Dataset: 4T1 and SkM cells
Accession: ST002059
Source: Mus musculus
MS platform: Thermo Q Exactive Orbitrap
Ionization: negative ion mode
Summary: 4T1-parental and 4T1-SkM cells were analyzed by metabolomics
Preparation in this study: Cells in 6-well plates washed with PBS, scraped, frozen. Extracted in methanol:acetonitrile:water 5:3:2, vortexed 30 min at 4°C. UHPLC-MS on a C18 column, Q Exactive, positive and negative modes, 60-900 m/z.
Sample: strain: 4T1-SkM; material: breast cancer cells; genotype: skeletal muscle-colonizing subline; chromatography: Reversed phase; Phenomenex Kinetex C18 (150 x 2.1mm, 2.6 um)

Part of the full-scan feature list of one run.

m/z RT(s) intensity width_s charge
151.039 187 3.5e3 11 -
108.019 187 2.6e4 3 -
822.564 187 3.9e3 21 -
793.580 187 3.9e3 12 -
443.258 187 2.4e3 6 -
599.544 188 2.7e4 3 1
459.327 188 1.4e4 3 1
315.254 188 5.6e3 2 -
832.603 188 4.1e3 11 -
156.004 188 3.7e3 31 -
213.185 188 3.3e3 11 -
426.186 188 3.3e3 10 -
171.047 188 3.2e3 9 -
266.151 188 2.8e3 17 -
144.065 188 2.7e3 4 -
487.268 188 2.2e3 5 -
100.924 188 2.2e3 5 -
431.356 188 4.2e3 2 -
130.991 188 4.0e3 14 -
115.002 188 3.7e3 31 -
180.923 188 3.2e3 6 -
156.066 188 3.1e3 10 -
157.024 188 3.1e3 5 -
72.992 188 2.8e3 10 -
433.333 188 2.8e3 4 -
145.086 189 4.8e3 10 -
755.527 189 3.5e3 15 -
276.054 189 3.5e3 10 -
132.945 189 3.2e3 4 -
240.081 189 3.2e3 8 -
72.008 189 2.6e3 3 -
487.418 189 2.5e3 8 -
248.080 190 7.1e4 2 2
295.264 190 1.2e4 3 -
246.122 190 7.8e3 5 -
309.175 190 3.2e3 10 -
209.102 190 3.0e3 6 -
445.371 190 2.5e3 6 -
137.939 190 5.6e4 41 -
171.011 190 4.5e3 4 -
299.044 190 3.1e3 5 -
409.291 190 3.1e3 5 -
249.153 190 2.8e3 6 -
149.993 191 4.0e3 41 -
143.990 191 3.7e3 23 -
407.265 191 3.3e3 4 -
93.000 191 3.2e3 35 -
145.031 191 3.0e3 5 -
125.899 192 1.1e4 5 -
485.271 192 7.3e3 20 -
369.268 192 6.9e3 29 -
641.572 192 4.8e3 25 -
221.067 192 4.3e3 9 -
159.102 192 3.9e3 7 -
160.942 192 3.0e3 11 -
613.384 192 2.8e3 8 -
198.931 192 3.2e3 17 -
185.118 192 3.2e3 11 -
117.019 193 9.7e3 2 -
158.081 193 4.7e3 46 -
158.911 193 3.6e3 33 -
300.100 193 3.5e3 9 -
394.298 193 2.7e3 6 -
267.233 193 2.3e3 4 -
368.265 193 6.0e4 55 -
451.325 193 1.9e4 37 1
474.387 193 9.1e3 50 -
536.407 193 7.1e3 29 -
612.386 193 6.7e3 4 -
306.200 193 5.2e3 9 -
79.956 193 4.4e3 21 -
590.339 193 3.9e3 10 -
166.993 193 3.5e3 26 -
133.059 193 3.5e3 7 -
213.015 193 2.9e3 10 -
595.422 193 2.9e3 9 -
127.050 193 2.8e3 6 -
404.292 193 2.4e3 6 -
129.974 193 2.4e3 5 -
588.341 194 8.1e3 36 -
122.023 194 3.9e3 17 -
160.910 194 3.7e3 34 -
137.966 194 3.7e3 12 -
765.556 194 3.1e3 6 -
172.097 194 3.0e3 21 -
147.030 194 5.4e4 2 -
170.046 194 3.3e4 2 -
158.046 194 3.2e4 2 -
124.014 194 2.1e4 6 -
145.014 194 2.1e4 4 -
168.031 194 1.7e4 3 -
84.027 194 1.2e4 4 -
186.041 194 1.1e4 7 -
144.043 194 1.1e4 4 -
200.057 194 1.0e4 3 -
150.030 194 9.2e3 20 -
123.030 194 8.3e3 11 -
98.035 194 7.1e3 11 -
134.059 194 6.3e3 3 -
134.054 194 5.5e3 5 -
